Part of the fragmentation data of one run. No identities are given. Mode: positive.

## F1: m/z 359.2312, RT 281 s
Low, <10%: 133.1007; 135.0796; 149.0956; 161.0948; 164.1060; 196.1327; 341.2203; 342.2036
Mid, 10-50%: 205.1321
High, >50%: 359.2343

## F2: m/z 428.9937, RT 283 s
Mid, 10-50%: 53.0342; 75.8845; 126.0915; 133.0062; 204.1364; 208.2284; 235.2656; 257.9367; 292.2031; 351.1579; 369.1768; 383.2213; 385.1385; 390.8401; 418.6522
High, >50%: 244.0938; 369.1363; 411.1808

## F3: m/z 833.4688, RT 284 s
High, >50%: 833.4661

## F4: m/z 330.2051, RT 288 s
Low, <10%: 286.2162
High, >50%: 330.2051

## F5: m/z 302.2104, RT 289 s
Low, <10%: 101.0591; 137.1064; 242.0807; 242.1179; 256.0951; 256.1343; 257.1270; 264.2306; 270.0734; 270.1317; 274.1048; 274.1459; 284.0891; 284.1282; 284.1640; 285.1214; 292.7404
High, >50%: 302.2095

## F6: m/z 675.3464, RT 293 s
Low, <10%: 234.1120
Mid, 10-50%: 176.1062; 601.3456
High, >50%: 675.3460

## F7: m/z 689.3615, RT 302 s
Low, <10%: 184.0713; 191.1257; 221.1352; 249.1304; 307.1640; 616.3622
Mid, 10-50%: 190.1215; 220.1319; 248.1265; 615.3601
High, >50%: 689.3604

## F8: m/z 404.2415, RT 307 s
Low, <10%: 304.2244
Mid, 10-50%: 344.2199
High, >50%: 404.2368

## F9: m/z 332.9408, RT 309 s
Low, <10%: 287.1614; 289.8976; 301.1147; 315.1582
High, >50%: 301.8981

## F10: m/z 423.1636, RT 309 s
Low, <10%: 126.0905; 128.1062; 345.1342; 361.1611; 379.1341; 379.1721; 391.1378; 391.1816; 405.1513; 405.2036
High, >50%: 423.1593

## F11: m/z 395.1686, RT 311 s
Mid, 10-50%: 219.1005; 231.0986; 245.1161; 257.1163; 261.1107; 271.1334; 285.1469; 289.1425; 299.1263; 303.1230; 313.1428; 317.1051; 349.1742; 359.1450; 377.1110
High, >50%: 317.1387; 331.1541; 335.1586; 351.1380; 363.1008; 363.1547; 377.1570

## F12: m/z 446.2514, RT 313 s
Low, <10%: 63.9840; 74.0953; 86.9361; 126.0768; 152.8709; 180.9657; 183.9313; 279.3330; 304.1538; 315.2252; 339.3315; 364.8758; 402.1450; 405.2614; 414.1528; 428.1650; 428.2385; 437.3651
High, >50%: 446.2490

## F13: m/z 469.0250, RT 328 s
Mid, 10-50%: 81.0327; 83.1144; 104.8530; 153.0529; 176.0085; 283.7964; 339.2305
High, >50%: 141.0530; 220.9526

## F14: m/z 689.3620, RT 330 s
Low, <10%: 177.1103; 206.1160; 216.0999; 234.1109
Mid, 10-50%: 176.1058; 601.3440; 602.3470
High, >50%: 689.3593

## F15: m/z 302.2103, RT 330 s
Low, <10%: 146.0954; 242.0777; 242.1227; 256.1369; 270.1096; 270.1841; 284.0911; 284.1302; 284.1677
High, >50%: 302.2097

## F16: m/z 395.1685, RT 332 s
Low, <10%: 229.1216; 257.1156; 271.1317; 275.0899; 285.1119; 285.1456; 289.1410; 299.1270; 303.1224; 317.1381; 331.1249; 331.1561; 335.1516; 345.1307; 349.1689; 351.1390; 359.1470; 363.1027
Mid, 10-50%: 297.1827; 363.1415; 377.1569
High, >50%: 395.1648

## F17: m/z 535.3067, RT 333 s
Low, <10%: 517.1730
High, >50%: 535.3068

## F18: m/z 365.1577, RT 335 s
Low, <10%: 217.1204; 231.1004; 241.1206; 245.1150; 259.0950; 259.1312; 263.1242; 269.1156; 273.1088; 273.1470; 291.1206; 301.1412; 301.1773; 305.1364; 315.1205; 319.1519; 329.1358; 333.1336; 347.1828
Mid, 10-50%: 287.1252; 347.1464
High, >50%: 365.1545

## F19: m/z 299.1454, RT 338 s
Low, <10%: 169.1006; 197.0959; 197.1313; 211.1112; 225.0919; 225.1265; 229.1204; 239.0695; 239.1059; 239.1421; 243.1002; 253.1212; 253.1578; 257.1127; 257.1513; 267.1396; 271.0962; 271.1304; 271.1663; 281.1160; 281.1540
High, >50%: 299.1439

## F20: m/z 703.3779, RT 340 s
Low, <10%: 111.0802; 143.0692; 143.0863; 165.0908; 184.0736; 191.1304; 215.1047; 216.2153; 249.9700; 266.0163; 307.1654; 443.2635; 522.3815; 533.2860; 625.3915; 628.3121; 651.6373
Mid, 10-50%: 190.1215; 220.1308; 248.1265; 615.3605
High, >50%: 703.3782

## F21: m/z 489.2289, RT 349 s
Low, <10%: 275.1073; 309.1438; 319.1342; 320.1359; 431.2220; 445.1767; 457.1436; 471.1566; 471.2140; 471.2804
High, >50%: 489.2273

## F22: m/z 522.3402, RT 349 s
Low, <10%: 416.3137; 435.3288; 486.3214; 505.3339
Mid, 10-50%: 110.0956; 434.3239; 504.3296
High, >50%: 522.3422

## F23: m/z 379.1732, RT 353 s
Low, <10%: 241.1210; 245.1159; 255.1366; 259.1294; 273.1097; 273.1458; 283.1316; 287.1243; 297.1465; 305.1383; 319.1183; 329.1364; 335.1442; 343.1522
Mid, 10-50%: 301.1421; 315.1577; 319.1532; 333.1683; 347.1098; 347.1469; 361.1628
High, >50%: 379.1701

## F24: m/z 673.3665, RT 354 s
Low, <10%: 76.9770; 84.0807; 95.0487; 107.0842; 128.0207; 156.1005; 167.1059; 184.0737; 199.0576; 206.1160; 234.1119; 256.1259; 346.2408; 464.9139; 481.1809; 534.3615; 542.9036; 586.3473
Mid, 10-50%: 176.1060; 585.3500
High, >50%: 673.3663

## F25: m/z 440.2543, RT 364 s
Low, <10%: 431.9959
High, >50%: 408.2273

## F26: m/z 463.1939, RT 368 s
Low, <10%: 107.0854; 123.0801; 143.1180; 147.1166; 149.0961; 159.1167; 171.1176; 175.0747; 321.1468; 339.1565; 385.1630; 389.1635; 401.1929; 403.1333; 413.1603; 417.1902; 419.1604; 419.2054; 431.1705; 445.1820; 445.2269
High, >50%: 463.1975

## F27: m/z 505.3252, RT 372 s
Low, <10%: 389.2782; 469.3041
Mid, 10-50%: 488.3176
High, >50%: 487.3143; 505.3176

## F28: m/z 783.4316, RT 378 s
Low, <10%: 98.9455; 105.1263; 105.8636; 111.9363; 125.0664; 145.0087; 145.1006; 151.0730; 159.9275; 182.8397; 193.1938; 210.0200; 344.2425; 476.4517; 636.3884; 677.7319
Mid, 10-50%: 184.0720
High, >50%: 783.4338

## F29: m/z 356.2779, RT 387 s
Low, <10%: 81.0691; 84.0798; 217.1419
Mid, 10-50%: 58.0646; 123.1159; 140.1424
High, >50%: 356.2795

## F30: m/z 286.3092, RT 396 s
Low, <10%: 285.0688; 285.2964; 286.0693; 286.0979; 286.1288
Mid, 10-50%: 286.2738
High, >50%: 286.3085

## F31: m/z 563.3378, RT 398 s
Mid, 10-50%: 107.0847; 123.0804; 127.0388; 145.1005; 147.0791; 151.0752; 153.0908; 163.1109; 175.0744; 175.1116; 203.1054; 219.1017; 245.1168; 269.1154; 373.3499
High, >50%: 131.0854; 140.1064; 149.0958; 184.0729; 519.2105; 531.1846; 545.3645

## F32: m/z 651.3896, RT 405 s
Low, <10%: 97.0640; 119.1441; 131.9907; 139.9238; 151.0751; 171.1147; 184.0726; 229.9685; 282.7538; 299.1937; 315.1602; 341.1787; 382.8810; 446.3242; 493.0762; 523.2471; 572.1229; 575.4631; 585.6137; 633.2217; 633.3293
High, >50%: 651.3915

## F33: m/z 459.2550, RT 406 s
Low, <10%: 133.0849; 149.0948; 151.0738; 161.0946; 163.1101; 201.0903; 229.1201; 243.1363; 321.1454; 335.1974; 339.1568; 349.1383; 353.1711; 381.1648; 397.1945; 399.1782; 413.1902; 415.2031; 427.1707
Mid, 10-50%: 387.2323; 441.1828
High, >50%: 459.2485

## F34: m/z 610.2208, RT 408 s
Low, <10%: 236.1479
Mid, 10-50%: 184.0723; 464.2978
High, >50%: 482.3084

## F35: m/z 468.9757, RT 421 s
Low, <10%: 169.0124; 175.0744; 186.0150; 300.9705; 324.0610; 326.9496; 342.0715
Mid, 10-50%: 174.0667
High, >50%: 468.9755

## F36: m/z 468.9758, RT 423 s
Low, <10%: 169.0122; 175.0742; 186.0148; 300.9701; 324.0612; 326.9495; 342.0715
Mid, 10-50%: 174.0665
High, >50%: 468.9750

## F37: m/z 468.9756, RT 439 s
Low, <10%: 169.0121; 175.0742; 186.0146; 300.9700; 324.0613; 326.9501; 327.0462; 342.0714; 437.0676
Mid, 10-50%: 174.0664
High, >50%: 468.9747

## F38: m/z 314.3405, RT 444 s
Low, <10%: 144.1012; 162.1118
High, >50%: 314.3397

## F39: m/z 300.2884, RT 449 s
Mid, 10-50%: 115.0745
High, >50%: 300.2880

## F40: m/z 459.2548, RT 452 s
Low, <10%: 149.0961; 381.2043; 427.1691; 441.1777
High, >50%: 459.2493

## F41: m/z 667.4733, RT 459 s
Low, <10%: 104.1063; 192.1221; 540.3420
High, >50%: 539.3375; 667.4717

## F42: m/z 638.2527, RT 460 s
Low, <10%: 236.1480; 493.3326; 638.2476
Mid, 10-50%: 492.3293; 511.3429
High, >50%: 510.3396

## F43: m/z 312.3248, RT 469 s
Low, <10%: 311.0843; 312.0871
Mid, 10-50%: 311.9977
High, >50%: 312.3242

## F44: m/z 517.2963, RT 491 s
High, >50%: 517.2960

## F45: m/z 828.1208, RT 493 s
Low, <10%: 160.0061; 195.0908; 280.2771; 346.1830; 373.2061; 426.2417; 572.2844; 601.9282; 607.3322; 642.8120; 700.1938; 732.1708; 791.5990
Mid, 10-50%: 466.2778; 538.3344
High, >50%: 536.3185

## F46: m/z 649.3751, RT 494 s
Low, <10%: 184.0725
High, >50%: 649.3735

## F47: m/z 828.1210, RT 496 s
Low, <10%: 184.0722; 346.1844; 373.2068; 386.2151; 572.2967; 664.2300; 700.2066
Mid, 10-50%: 466.2774; 538.3340
High, >50%: 536.3187

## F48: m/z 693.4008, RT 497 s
Low, <10%: 86.0955; 104.1061; 184.0725; 252.1441; 414.2469
Mid, 10-50%: 566.3669
High, >50%: 693.3989

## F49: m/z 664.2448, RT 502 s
Low, <10%: 86.0959; 236.1469; 518.3400
Mid, 10-50%: 104.1061; 536.3560
High, >50%: 184.0721

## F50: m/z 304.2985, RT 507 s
Low, <10%: 71.0849; 85.1003; 91.0534; 137.1144; 212.2360; 268.2982
Mid, 10-50%: 136.1111
High, >50%: 304.3019

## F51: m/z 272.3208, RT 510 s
Low, <10%: 272.1148
High, >50%: 272.0607; 272.3208

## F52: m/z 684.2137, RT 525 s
Low, <10%: 132.1010; 346.1840; 386.2150; 426.2469; 556.3050; 684.2109
Mid, 10-50%: 521.3270; 522.3392; 523.3423
High, >50%: 520.3237

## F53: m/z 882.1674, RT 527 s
Low, <10%: 132.1011; 190.1061; 320.1685; 360.1998; 400.2304; 520.3243; 626.3409; 718.2770
Mid, 10-50%: 591.3685; 592.3806; 593.3843
High, >50%: 590.3652

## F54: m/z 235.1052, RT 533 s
Low, <10%: 152.0415
Mid, 10-50%: 111.0529
High, >50%: 151.0382; 235.1050

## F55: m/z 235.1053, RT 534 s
Low, <10%: 152.0416
Mid, 10-50%: 111.0530; 151.0383
High, >50%: 235.1051

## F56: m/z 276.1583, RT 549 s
Low, <10%: 220.0951
High, >50%: 276.1578

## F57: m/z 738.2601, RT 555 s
Low, <10%: 132.1019; 360.1983; 400.2310; 610.3447
Mid, 10-50%: 576.3860
High, >50%: 574.3704

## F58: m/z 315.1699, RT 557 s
Low, <10%: 116.9732; 155.1114; 171.0883; 186.1640
Mid, 10-50%: 154.1078
High, >50%: 170.0848; 315.1696

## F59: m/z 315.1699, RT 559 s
Low, <10%: 114.9606; 186.1640; 251.0567; 283.1122; 297.1830
Mid, 10-50%: 154.1077
High, >50%: 170.0848; 315.1688

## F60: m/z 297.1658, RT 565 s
Low, <10%: 223.1119; 227.1429; 237.1275; 237.1633; 241.1223; 251.1805; 277.0635; 279.1741
High, >50%: 297.1636

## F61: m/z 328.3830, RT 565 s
Low, <10%: 104.0699
High, >50%: 328.3826

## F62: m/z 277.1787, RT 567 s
Low, <10%: 137.0585; 161.0593; 161.0952; 165.0538; 175.1109; 177.1270; 179.0696; 193.1215; 217.1210; 217.1581; 235.1687; 245.1524; 249.1808; 259.1303; 259.1685; 259.2035; 263.0204
Mid, 10-50%: 163.0745; 203.1056; 219.1370
High, >50%: 221.1161; 277.1802

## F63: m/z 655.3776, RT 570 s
Low, <10%: 184.0724; 217.1032; 243.1192; 262.1328; 297.0693; 324.0870; 337.2694; 341.0953; 355.2803; 368.1141; 385.1213; 461.2635; 479.2723
Mid, 10-50%: 279.0588; 305.1552; 367.1107; 399.3055; 443.3325
High, >50%: 261.1294; 323.0847; 655.3772

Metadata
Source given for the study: environmental samples
Acquired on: LTQ Orbitrap Elite
This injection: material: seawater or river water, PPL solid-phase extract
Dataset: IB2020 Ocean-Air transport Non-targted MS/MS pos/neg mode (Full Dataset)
